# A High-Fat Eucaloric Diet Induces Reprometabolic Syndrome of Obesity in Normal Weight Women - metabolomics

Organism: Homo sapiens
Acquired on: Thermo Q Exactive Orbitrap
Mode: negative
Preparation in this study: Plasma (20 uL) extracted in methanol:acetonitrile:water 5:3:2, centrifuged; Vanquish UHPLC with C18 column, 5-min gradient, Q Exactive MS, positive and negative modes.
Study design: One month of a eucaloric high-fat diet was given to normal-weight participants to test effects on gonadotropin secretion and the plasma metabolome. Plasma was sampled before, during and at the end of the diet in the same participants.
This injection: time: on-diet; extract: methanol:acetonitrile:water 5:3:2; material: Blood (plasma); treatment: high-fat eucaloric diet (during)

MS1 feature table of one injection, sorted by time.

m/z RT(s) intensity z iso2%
494.949 98 3.6e4 - -
606.942 98 3.5e4 - -
665.987 98 3.4e4 - -
644.940 98 3.2e4 - -
816.932 98 3.2e4 - -
740.958 98 3.1e4 - -
592.926 98 3.1e4 - -
592.947 98 3.1e4 - -
520.970 98 2.7e4 - -
426.962 98 2.7e4 - -
356.964 98 2.7e4 - -
480.934 98 2.4e4 - -
562.936 98 2.4e4 - -
135.055 98 2.2e4 - -
554.950 98 2.0e5 - -
584.939 98 1.4e5 - -
666.943 98 1.2e5 - -
442.992 98 8.1e4 - -
680.958 98 8.0e4 - -
458.967 98 6.8e4 - -
240.992 98 6.6e4 - -
622.937 98 6.1e4 - -
762.961 98 4.3e4 - -
674.928 98 3.6e4 - -
428.941 98 3.3e4 - -
510.980 98 3.2e4 - -
720.915 98 3.1e4 - -
526.955 98 2.9e4 - -
654.926 98 2.8e4 - -
412.946 98 2.7e4 - -
524.939 98 2.7e4 - -
344.959 98 2.2e4 - -
536.944 98 2.1e4 - -
458.931 99 8.4e4 - -
428.977 99 6.0e4 - -
556.947 99 2.8e4 - -
360.954 99 1.8e5 - -
652.927 99 8.6e4 - -
540.934 99 7.6e4 - -
444.952 99 5.7e4 - -
239.997 99 5.5e4 - -
638.912 99 4.7e4 - -
414.962 99 4.3e4 - -
668.901 99 4.2e4 - -
510.923 99 4.2e4 - -
526.918 99 3.2e4 - -
572.921 99 3.2e4 - -
586.937 99 2.4e4 - -
215.129 99 2.3e4 - -
624.895 99 2.3e4 - -
542.930 99 2.1e4 - -
404.959 99 4.4e5 1 16
390.943 99 2.6e5 - -
472.946 99 2.0e5 1 23
502.936 99 1.3e5 - -
278.987 99 1.2e5 - -
516.952 99 1.0e5 - -
376.964 99 9.9e4 - -
346.974 99 9.6e4 - -
570.924 99 8.7e4 - -
196.983 99 8.2e4 - -
332.959 99 5.5e4 - -
346.938 99 4.9e4 - -
682.917 99 4.5e4 - -
248.961 99 4.4e4 - -
158.994 99 4.2e4 - -
496.908 99 3.0e4 - -
578.911 99 2.7e4 - -
608.900 99 2.5e4 - -
518.950 99 2.4e4 - -
600.914 100 4.8e4 - -
504.934 100 2.8e4 - -
532.926 100 2.8e4 - -
434.949 100 1.5e5 - -
488.921 100 1.1e5 - -
556.908 100 5.7e4 - -
586.898 100 5.4e4 - -
430.936 100 4.9e4 - -
444.915 100 4.3e4 - -
572.883 100 3.7e4 - -
594.885 100 2.4e4 - -
526.897 100 2.3e4 - -
224.978 101 4.5e5 1 8
308.940 101 3.2e5 - -
210.962 101 2.6e5 - -
420.933 101 2.3e5 - -
278.950 101 2.0e5 - -
406.917 101 2.0e5 - -
254.968 101 1.7e5 - -
352.946 101 1.7e5 - -
376.928 101 1.5e5 - -
392.902 101 1.2e5 - -
362.948 101 1.2e5 - -
264.971 101 1.1e5 - -
348.933 101 1.1e5 - -
474.905 101 1.0e5 - -
378.923 101 9.9e4 - -
264.935 101 9.7e4 - -
294.961 101 9.1e4 - -
362.912 101 7.9e4 - -
250.955 101 7.3e4 - -
504.895 101 6.9e4 - -
446.910 101 6.7e4 - -
392.939 101 6.7e4 - -
436.907 101 6.0e4 - -
460.889 101 5.9e4 - -
408.915 101 5.5e4 - -
460.926 101 5.4e4 - -
518.910 101 5.4e4 - -
340.928 101 5.2e4 - -
422.931 101 5.1e4 - -
490.879 101 4.5e4 - -
310.938 101 4.2e4 - -
462.884 101 4.1e4 - -
416.920 101 4.1e4 - -
450.923 101 4.0e4 - -
512.882 101 4.0e4 - -
278.929 101 3.9e4 - -
542.892 101 3.8e4 - -
318.943 101 3.8e4 - -
354.943 101 3.7e4 - -
490.917 101 3.7e4 - -
476.900 101 3.2e4 - -
610.858 101 3.1e4 - -
414.904 101 3.0e4 - -
262.956 101 2.8e4 - -
558.866 101 2.7e4 - -
372.938 101 2.7e4 - -
358.923 101 2.6e4 - -
112.981 101 2.4e4 - -
112.980 101 2.4e4 - -
256.966 101 2.4e4 - -
430.899 101 2.3e4 - -
342.949 101 2.1e4 - -
214.905 101 2.0e4 - -
75.007 101 2.4e5 - -
114.979 101 1.9e5 - -
338.930 101 1.8e5 - -
294.924 101 1.6e5 - -
122.035 101 1.6e5 - -
240.952 101 1.5e5 - -
324.914 101 1.5e5 - -
76.987 101 1.0e5 - -
280.945 101 1.0e5 - -
364.907 101 8.5e4 - -
182.967 101 7.1e4 - -
422.892 101 6.7e4 - -
334.917 101 6.2e4 - -
432.894 101 5.2e4 - -
296.919 101 4.3e4 - -
326.912 101 3.2e4 - -
394.897 101 3.2e4 - -
430.878 101 3.1e4 - -
362.891 101 3.0e4 - -
143.969 101 3.0e4 - -
346.917 101 3.0e4 - -
243.075 101 2.4e4 - -
112.988 101 2.0e4 - -
198.931 101 1.8e4 - -
196.946 101 1.2e5 - -
266.929 101 8.3e4 - -
350.891 101 6.8e4 - -
378.886 101 6.4e4 - -
408.876 101 4.1e4 - -
448.868 101 3.0e4 - -
380.881 101 2.8e4 - -
446.874 101 2.6e4 - -
500.825 101 2.6e4 - -
290.935 101 2.4e4 - -
242.950 101 2.4e4 - -
135.044 101 2.3e4 - -
198.941 101 2.2e4 - -
192.957 102 1.9e5 - -
158.969 102 1.1e5 - -
226.936 102 9.8e4 - -
218.963 102 9.6e4 - -
280.909 102 8.9e4 - -
310.898 102 8.3e4 - -
212.921 102 7.0e4 - -
264.914 102 6.7e4 - -
336.875 102 5.6e4 - -
296.883 102 5.3e4 - -
282.903 102 5.0e4 - -
348.875 102 4.2e4 - -
418.878 102 3.9e4 - -
348.896 102 3.1e4 - -
364.870 102 3.1e4 - -
416.863 102 2.9e4 - -
366.865 102 2.9e4 - -
276.919 102 2.8e4 - -
434.853 102 2.8e4 - -
184.925 102 2.7e4 - -
280.888 102 2.6e4 - -
394.860 102 2.5e4 - -
374.896 102 2.5e4 - -
344.907 102 2.4e4 - -
432.837 102 2.4e4 - -
402.905 102 2.2e4 - -
352.849 102 2.2e4 - -
360.881 102 2.2e4 - -
144.953 102 1.8e5 - -
266.872 102 5.6e4 - -
229.060 102 5.6e4 - -
268.888 102 4.8e4 - -
402.847 102 3.8e4 - -
97.003 102 3.4e4 - -
350.834 102 2.6e4 - -
404.863 102 2.3e4 - -
277.049 103 6.6e4 - -
261.075 103 5.6e4 - -
195.102 103 5.4e4 - -
167.107 103 4.0e4 - -
332.901 103 3.7e4 - -
306.865 103 2.8e4 - -
418.821 103 2.5e4 - -
74.023 103 4.3e5 - -
259.010 103 4.2e5 - -
100.963 103 2.8e5 - -
159.102 103 2.0e5 - -
250.898 103 1.5e5 - -
252.914 103 8.9e4 - -
236.939 103 8.0e4 - -
318.886 103 8.0e4 - -
334.860 103 6.8e4 - -
119.041 103 6.4e4 - -
320.901 103 5.4e4 - -
141.029 103 5.2e4 - -
200.889 103 4.6e4 - -
180.939 103 4.3e4 - -
262.904 103 3.9e4 - -
354.897 103 2.8e4 - -
211.097 103 2.7e4 - -
260.945 103 2.5e4 - -
179.941 103 2.4e4 - -
252.896 103 2.3e4 - -
102.961 103 2.3e4 - -
132.029 103 2.2e4 - -
330.891 103 2.2e4 - -
130.050 103 2.1e4 - -
266.018 103 3.7e5 - -
149.060 103 1.8e5 - -
246.075 103 1.8e5 - -
168.951 103 9.1e4 - -
229.144 103 9.1e4 - -
216.898 103 7.1e4 - -
88.003 103 6.3e4 - -
222.903 103 6.2e4 - -
270.935 103 5.9e4 - -
248.940 103 5.8e4 - -
257.066 103 5.5e4 - -
73.015 103 4.8e4 - -
160.949 103 4.7e4 - -
284.886 103 4.3e4 - -
302.912 103 4.0e4 - -
290.891 103 3.9e4 - -
294.875 103 3.3e4 - -
246.930 103 3.2e4 - -
194.936 103 2.8e4 - -
128.045 103 2.7e4 - -
316.927 103 2.6e4 - -
156.041 103 2.6e4 - -
130.086 103 2.3e4 - -
340.881 103 2.1e4 - -
182.910 103 2.0e4 - -
316.886 103 1.9e4 - -
214.145 104 1.9e5 - -
232.059 104 1.3e5 - -
256.920 104 1.1e5 - -
134.046 104 7.0e4 - -
187.097 104 3.3e4 - -
140.034 104 2.7e4 - -
178.066 104 1.1e5 - -
221.082 105 3.9e5 - -
287.044 105 2.6e5 - -
241.039 105 2.2e5 - -
262.621 105 1.2e5 - -
127.112 105 1.1e5 - -
309.026 105 9.2e4 - -
321.148 105 7.8e4 - -
138.030 105 7.7e4 - -
301.060 105 7.7e4 - -
293.052 105 7.0e4 - -
315.182 105 6.4e4 - -
164.071 105 4.6e4 - -
219.077 105 4.3e4 - -
172.105 105 3.9e4 - -
159.113 105 3.5e4 - -
126.019 105 3.4e4 - -
66.008 105 3.0e4 - -
215.129 105 2.9e4 - -
176.046 105 2.6e4 - -
112.003 105 2.5e4 - -
136.051 105 4.1e5 1 -
122.035 105 4.0e5 - -
145.097 105 3.9e5 1 -
271.070 105 3.9e5 1 -
225.064 105 3.3e5 1 -
107.024 105 3.1e5 - -
125.034 105 2.6e5 - -
243.160 105 2.2e5 - -
539.251 105 2.1e5 - -
385.170 105 2.0e5 - -
299.071 105 1.9e5 - -
108.019 105 1.8e5 - -
131.081 105 1.8e5 - -
311.666 105 1.8e5 - -
234.924 105 1.7e5 - -
121.039 105 1.7e5 - -
140.045 105 1.7e5 - -
200.923 105 1.5e5 - -
185.074 105 1.4e5 - -
210.914 105 1.3e5 - -
101.034 105 1.3e5 - -
91.002 105 1.2e5 - -
150.946 105 1.2e5 - -
98.035 105 1.1e5 - -
234.976 105 1.1e5 - -
152.046 105 1.0e5 - -
235.974 105 1.0e5 - -
227.129 105 9.2e4 - -
149.046 105 9.2e4 - -
119.024 105 9.2e4 - -
166.061 105 8.7e4 - -
112.039 105 8.3e4 - -
123.019 105 8.0e4 - -
116.049 105 7.6e4 - -
110.023 105 7.5e4 - -
155.045 105 7.2e4 - -
126.030 105 7.1e4 - -
65.997 105 6.7e4 - -
541.267 105 6.6e4 - -
104.024 105 6.6e4 - -
193.073 105 6.0e4 - -
79.956 105 5.3e4 - -
222.872 105 5.3e4 - -
123.979 105 5.2e4 - -
137.046 105 5.0e4 - -
120.019 105 4.9e4 - -
166.936 105 4.9e4 - -
278.902 105 4.8e4 - -
117.066 105 4.6e4 - -
216.919 105 4.6e4 - -
73.039 105 4.6e4 - -
84.019 105 4.3e4 - -
236.971 105 4.3e4 - -
177.967 105 4.0e4 - -
135.030 105 3.7e4 - -
90.008 105 3.5e4 - -
155.107 105 3.4e4 - -
243.909 105 3.3e4 - -
153.066 105 3.0e4 - -
168.041 105 2.8e4 - -
93.027 105 2.6e4 - -
213.113 105 2.5e4 - -
175.072 105 2.3e4 - -
263.629 105 4.3e5 2 -
228.160 105 2.1e5 - -
241.145 105 1.9e5 - -
241.092 105 1.1e5 - -
206.929 105 1.1e5 - -
247.137 105 1.0e5 - -
255.160 105 6.8e4 - -
213.085 105 6.3e4 - -
232.925 105 6.1e4 - -
135.019 105 5.1e4 - -
85.039 105 4.4e4 - -
253.145 105 3.8e4 - -
179.071 105 3.4e4 - -
274.917 105 3.1e4 - -
170.056 105 3.0e4 - -
149.035 105 2.7e4 - -
112.998 105 2.6e4 - -
257.140 105 2.3e4 - -
171.102 106 3.8e5 - -
383.154 106 3.3e5 - -
171.048 106 2.0e5 1 20
141.127 106 1.3e5 - -
259.028 106 1.1e5 - -
179.057 106 9.6e4 - -
201.113 106 7.3e4 - -
204.913 106 7.0e4 - -
183.102 106 6.9e4 - -
313.120 106 5.8e4 - -
146.035 106 5.5e4 - -
169.123 106 4.1e4 - -
209.118 106 3.9e4 - -
168.077 106 3.6e4 - -
182.056 106 3.2e4 - -
194.057 106 2.2e4 - -
163.076 106 1.5e5 - -
261.153 106 1.0e5 - -
175.062 106 1.0e5 - -
267.124 106 9.3e4 - -
151.050 106 6.9e4 - -
160.051 106 6.9e4 - -
116.923 106 6.7e4 - -
237.062 106 6.6e4 - -
94.028 106 5.8e4 - -
195.086 106 5.6e4 - -
150.030 106 5.6e4 - -
